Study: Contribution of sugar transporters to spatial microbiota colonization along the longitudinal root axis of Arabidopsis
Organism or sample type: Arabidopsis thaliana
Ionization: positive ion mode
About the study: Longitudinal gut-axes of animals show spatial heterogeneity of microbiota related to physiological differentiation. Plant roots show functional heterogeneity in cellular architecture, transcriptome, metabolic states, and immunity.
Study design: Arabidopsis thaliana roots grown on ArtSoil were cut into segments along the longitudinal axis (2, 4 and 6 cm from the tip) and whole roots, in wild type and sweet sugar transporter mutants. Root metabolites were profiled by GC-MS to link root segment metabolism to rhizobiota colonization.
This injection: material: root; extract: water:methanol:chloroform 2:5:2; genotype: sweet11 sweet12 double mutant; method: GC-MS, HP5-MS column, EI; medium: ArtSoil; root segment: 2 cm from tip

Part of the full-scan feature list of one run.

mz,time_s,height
176.1,307,1.4e5
146.1,307,9.2e4
191.1,307,1.7e4
151.0,307,7.7e5
147.1,307,4.6e5
258.0,307,1.8e5
204.1,307,1.6e5
131.0,307,1.2e5
110.0,307,1.1e5
66.0,307,8.5e4
192.1,307,5.9e4
135.0,307,5.7e4
162.0,307,4.6e4
166.0,307,4.3e4
94.6,307,4.3e4
137.0,307,4.1e4
138.0,307,4.0e4
208.1,307,3.3e4
88.0,307,2.5e4
81.0,307,2.1e4
121.0,307,1.6e4
115.0,307,1.4e4
117.0,307,1.4e4
155.0,307,2.9e4
171.1,308,5.9e5
186.1,308,4.0e4
64.0,308,1.9e4
100.0,308,1.4e4
191.0,314,1.5e4
159.1,318,1.6e4
77.0,318,4.4e5
134.0,318,4.3e5
103.1,318,1.0e5
143.0,318,8.0e4
78.0,318,5.9e4
140.0,318,5.8e4
120.0,318,4.2e4
110.0,318,3.1e4
118.0,318,2.8e4
76.1,318,2.4e4
